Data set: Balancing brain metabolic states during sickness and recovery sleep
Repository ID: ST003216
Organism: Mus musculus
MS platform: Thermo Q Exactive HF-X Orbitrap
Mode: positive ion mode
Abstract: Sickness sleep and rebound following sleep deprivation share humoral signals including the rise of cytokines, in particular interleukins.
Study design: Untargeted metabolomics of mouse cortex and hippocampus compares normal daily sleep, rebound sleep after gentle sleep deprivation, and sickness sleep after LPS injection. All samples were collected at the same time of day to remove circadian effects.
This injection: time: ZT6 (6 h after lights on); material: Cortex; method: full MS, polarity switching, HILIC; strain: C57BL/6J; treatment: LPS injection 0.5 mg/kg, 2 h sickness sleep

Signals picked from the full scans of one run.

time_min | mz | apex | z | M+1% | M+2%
4.69 | 119.0700 | 2.0e7 | - | - | -
4.71 | 124.0867 | 9.8e6 | - | - | -
4.73 | 154.1070 | 3.1e7 | - | - | -
4.73 | 101.0595 | 1.9e7 | - | - | -
4.73 | 88.0755 | 8.0e6 | - | - | -
4.83 | 113.0343 | 7.7e6 | 1 | 3 | -
4.84 | 121.0717 | 1.8e7 | - | - | -
4.84 | 137.0456 | 1.3e7 | - | - | -
4.86 | 124.0867 | 1.1e7 | - | - | -
4.90 | 137.0456 | 3.2e7 | - | - | -
4.90 | 98.0711 | 7.3e6 | - | - | -
4.92 | 121.0717 | 5.9e7 | 1 | 2 | 2
5.03 | 121.0717 | 7.4e7 | 1 | 2 | -
5.03 | 128.1066 | 1.1e7 | - | - | -
5.03 | 120.0805 | 7.4e6 | 1 | 7 | 21
5.03 | 88.0754 | 7.2e6 | - | - | -
5.03 | 102.0659 | 6.3e6 | 1 | 4 | -
5.05 | 137.0454 | 1.4e8 | - | - | -
5.05 | 166.0858 | 2.2e7 | - | - | -
5.05 | 176.1130 | 1.9e7 | - | - | -
5.11 | 129.1043 | 1.4e7 | - | - | -
5.13 | 120.0805 | 1.7e7 | - | - | -
5.16 | 129.1043 | 2.3e7 | - | - | -
5.20 | 137.0455 | 1.6e8 | 1 | 0 | -
5.20 | 167.0894 | 6.1e6 | 1 | 4 | -
5.24 | 176.1130 | 8.8e7 | - | - | -
5.24 | 302.1237 | 6.4e6 | 1 | 14 | -
5.26 | 166.0859 | 6.5e7 | 1 | 10 | -
5.26 | 129.1043 | 3.4e7 | - | - | -
5.26 | 120.0805 | 2.8e7 | 1 | 7 | -
5.26 | 114.0911 | 1.0e7 | - | - | -
5.26 | 138.0487 | 9.7e6 | 1 | 2 | -
5.26 | 312.1509 | 7.9e6 | 1 | 5 | -
5.28 | 124.0867 | 1.1e7 | - | - | -
5.28 | 128.1067 | 1.0e7 | - | - | -
5.28 | 175.1098 | 6.5e6 | - | - | -
5.31 | 88.0755 | 9.1e6 | - | - | -
5.37 | 104.0703 | 9.2e6 | - | - | -
5.41 | 88.0755 | 9.8e6 | - | - | -
5.48 | 104.0704 | 1.2e7 | - | - | -
5.48 | 128.1068 | 8.9e6 | - | - | -
5.48 | 88.0755 | 8.8e6 | - | - | -
5.50 | 129.1043 | 7.2e6 | - | - | -
5.52 | 124.0867 | 9.9e6 | - | - | -
5.54 | 204.1226 | 1.6e7 | - | - | -
5.54 | 171.1124 | 6.5e6 | - | - | -
5.54 | 118.0860 | 5.9e6 | - | - | -
5.56 | 114.0911 | 9.2e6 | - | - | -
5.62 | 104.0704 | 1.3e7 | - | - | -
5.62 | 189.0866 | 6.9e6 | - | - | -
5.69 | 124.0867 | 9.2e6 | - | - | -
5.73 | 118.0860 | 1.8e7 | - | - | -
5.75 | 114.0911 | 9.2e6 | - | - | -
5.77 | 104.0703 | 1.4e7 | - | - | -
5.77 | 88.0755 | 7.5e6 | - | - | -
5.79 | 132.1016 | 1.0e7 | - | - | -
5.81 | 139.1188 | 1.2e7 | - | - | -
5.81 | 171.1124 | 7.3e6 | - | - | -
5.83 | 204.1226 | 7.2e7 | 1 | 10 | -
5.83 | 194.0841 | 6.1e6 | - | - | -
5.84 | 132.1016 | 1.8e7 | - | - | -
5.86 | 104.0703 | 1.5e7 | - | - | -
5.88 | 124.0867 | 8.2e6 | - | - | -
5.92 | 132.1015 | 3.5e7 | - | - | -
5.92 | 92.1100 | 6.0e6 | - | - | -
5.94 | 118.0859 | 3.6e7 | - | - | -
5.94 | 124.0867 | 7.7e6 | - | - | -
6.00 | 132.1016 | 5.7e7 | 1 | 6 | 1
6.00 | 104.0703 | 1.6e7 | - | - | -
6.00 | 92.1100 | 1.0e7 | - | - | -
6.00 | 171.1124 | 8.8e6 | - | - | -
6.01 | 139.1187 | 7.0e7 | 1 | 0 | -
6.01 | 118.0859 | 5.4e7 | 1 | 5 | -
6.01 | 114.0911 | 1.0e7 | - | - | -
6.01 | 86.0962 | 7.5e6 | 1 | 5 | -
6.07 | 204.1225 | 2.0e8 | 1 | 10 | 1
6.07 | 162.0757 | 2.1e7 | 1 | 6 | -
6.07 | 104.0703 | 1.6e7 | - | - | -
6.07 | 171.1124 | 8.7e6 | - | - | -
6.09 | 128.1067 | 7.4e6 | - | - | -
6.11 | 114.0911 | 9.3e6 | - | - | -
6.13 | 137.0455 | 2.6e7 | - | - | -
6.16 | 268.1032 | 6.0e6 | 1 | 8 | -
6.20 | 194.0841 | 9.7e6 | - | - | -
6.24 | 137.0455 | 2.9e8 | 1 | 5 | -
6.28 | 118.0859 | 9.2e6 | - | - | -
6.30 | 88.0755 | 7.7e6 | - | - | -
6.31 | 269.0872 | 8.9e7 | 1 | 11 | 1
6.31 | 132.1016 | 2.5e7 | - | - | -
6.31 | 537.1671 | 8.4e6 | 1 | 20 | 3
6.33 | 139.1187 | 6.7e7 | 1 | 0 | -
6.33 | 92.1100 | 1.5e7 | - | - | -
6.35 | 137.0455 | 3.0e8 | 1 | 6 | -
6.43 | 150.0579 | 2.1e7 | - | - | -
6.43 | 104.0703 | 1.7e7 | - | - | -
6.45 | 156.0717 | 7.0e7 | - | - | -
6.50 | 104.0703 | 1.7e7 | - | - | -
6.50 | 171.1123 | 8.8e6 | - | - | -
6.52 | 156.0717 | 1.1e8 | 1 | 0 | 4
6.52 | 150.0580 | 3.3e7 | 1 | 5 | 4
6.52 | 138.0545 | 6.5e6 | 1 | 7 | -
6.56 | 194.0841 | 1.1e7 | - | - | -
6.60 | 150.0580 | 2.7e7 | 1 | 6 | -
6.63 | 124.0867 | 6.2e6 | - | - | -
6.71 | 104.0703 | 1.8e7 | - | - | -
6.77 | 114.0911 | 9.0e6 | - | - | -
6.78 | 171.1124 | 9.1e6 | - | - | -
6.80 | 112.0502 | 2.5e7 | - | - | -
6.84 | 205.0967 | 3.0e7 | 1 | 11 | 1
6.84 | 188.0701 | 2.6e7 | 1 | 13 | -
6.84 | 88.0755 | 7.5e6 | - | - | -
6.86 | 112.0502 | 4.5e7 | 1 | 4 | -
6.88 | 244.0921 | 3.3e7 | 1 | 9 | 1
6.88 | 118.0859 | 9.2e6 | - | - | -
7.03 | 118.0860 | 2.9e7 | 1 | 7 | -
7.03 | 124.0997 | 2.6e7 | - | - | -
7.05 | 214.0902 | 7.0e6 | - | - | -
7.07 | 194.0841 | 1.0e7 | - | - | -
7.07 | 114.0911 | 8.6e6 | - | - | -
7.07 | 77.0910 | 6.5e6 | - | - | -
7.07 | 72.0806 | 6.0e6 | - | - | -
7.10 | 124.0998 | 5.8e7 | - | - | -
7.10 | 88.0755 | 7.3e6 | - | - | -
7.12 | 118.0859 | 6.2e7 | 1 | 5 | -
7.12 | 130.0860 | 1.2e7 | - | - | -
7.14 | 194.0841 | 1.1e7 | - | - | -
7.14 | 171.1124 | 9.3e6 | - | - | -
7.18 | 104.0703 | 2.3e7 | - | - | -
7.20 | 124.0997 | 4.5e7 | - | - | -
7.20 | 116.0703 | 1.2e7 | - | - | -
7.20 | 171.1124 | 8.9e6 | 1 | 8 | 1
7.24 | 122.0840 | 4.1e7 | - | - | -
7.27 | 122.0840 | 1.7e8 | - | - | -
7.27 | 114.0911 | 8.5e6 | - | - | -
7.29 | 116.0703 | 1.8e8 | - | - | -
7.31 | 116.0703 | 2.5e8 | 1 | 0 | -
7.31 | 121.0808 | 6.6e6 | - | - | -
7.37 | 116.0703 | 2.8e8 | 1 | 0 | -
7.37 | 122.0840 | 2.7e8 | 1 | 0 | -
7.37 | 121.0808 | 8.0e6 | - | - | -
7.37 | 75.0754 | 7.8e6 | - | - | -
7.37 | 70.0650 | 7.7e6 | 1 | 4 | -
7.41 | 116.0703 | 2.2e8 | 1 | 8 | 1
7.41 | 104.0703 | 2.0e7 | - | - | -
7.44 | 170.0920 | 9.9e6 | 1 | 6 | -
7.44 | 171.1123 | 8.5e6 | - | - | -
7.46 | 162.1120 | 1.3e7 | - | - | -
7.52 | 171.1124 | 7.9e6 | - | - | -
7.58 | 104.0703 | 2.6e7 | - | - | -
7.58 | 88.0755 | 7.1e6 | - | - | -
7.59 | 152.0563 | 1.1e7 | 1 | 5 | -
7.59 | 284.0980 | 9.9e6 | 1 | 10 | -
7.61 | 104.0703 | 2.7e7 | - | - | -
7.65 | 184.0875 | 2.0e7 | - | - | -
7.65 | 114.0911 | 8.9e6 | - | - | -
7.69 | 138.0821 | 6.5e6 | - | - | -
7.69 | 165.0542 | 5.9e6 | - | - | -
7.71 | 162.1120 | 4.5e8 | 1 | 0 | 1
7.71 | 163.1153 | 3.4e7 | 1 | 3 | 1
7.71 | 118.0859 | 9.1e6 | - | - | -
7.71 | 247.0570 | 6.8e6 | 1 | 8 | -
7.73 | 212.0945 | 1.7e8 | 1 | 8 | 1
7.73 | 182.0808 | 5.0e7 | 1 | 11 | -
7.73 | 184.0874 | 4.6e7 | 1 | 7 | -
7.73 | 146.1172 | 3.5e7 | 1 | 10 | -
7.73 | 161.0918 | 3.2e7 | 1 | 15 | 1
7.73 | 174.0844 | 1.1e7 | - | - | -
7.73 | 136.0754 | 9.0e6 | 1 | 9 | -
7.73 | 167.0609 | 6.6e6 | 1 | 6 | -
7.74 | 192.1079 | 8.1e7 | - | - | -
7.74 | 145.0992 | 1.3e7 | - | - | -
7.74 | 138.0821 | 7.5e6 | 1 | 6 | -
7.74 | 114.0911 | 7.1e6 | - | - | -
7.78 | 146.1172 | 5.2e7 | 1 | 7 | -
7.78 | 160.1329 | 3.6e7 | 1 | 7 | -
7.78 | 214.0902 | 8.2e6 | - | - | -
7.84 | 146.1172 | 4.4e7 | - | - | -
7.89 | 104.0703 | 2.8e7 | - | - | -
7.95 | 104.0703 | 3.0e7 | - | - | -
7.95 | 118.0860 | 8.6e6 | - | - | -
8.01 | 175.1074 | 2.0e7 | 1 | 7 | 1
8.08 | 310.1123 | 2.2e7 | 1 | 12 | 1
8.08 | 274.0913 | 1.5e7 | 1 | 10 | 1
8.08 | 292.1018 | 7.7e6 | 1 | 11 | 2
8.08 | 332.0942 | 7.4e6 | 1 | 10 | -
8.10 | 122.0809 | 8.7e6 | 1 | 4 | -
8.12 | 162.1121 | 1.6e7 | - | - | -
8.12 | 118.0860 | 1.1e7 | - | - | -
8.12 | 171.1124 | 8.9e6 | - | - | -
8.23 | 88.0755 | 7.0e6 | - | - | -
8.29 | 104.0703 | 2.8e7 | - | - | -
8.29 | 125.0757 | 9.0e6 | - | - | -
8.33 | 258.1093 | 1.1e7 | - | - | -
8.33 | 88.0754 | 6.7e6 | - | - | -
8.35 | 120.0652 | 1.3e8 | 1 | 5 | 1
8.35 | 125.0757 | 4.4e7 | - | - | -
8.35 | 126.0216 | 1.2e7 | - | - | -
8.38 | 125.0757 | 4.5e7 | - | - | -
8.38 | 102.0547 | 1.5e7 | 1 | 4 | -
8.38 | 74.0598 | 6.4e6 | 1 | 3 | -
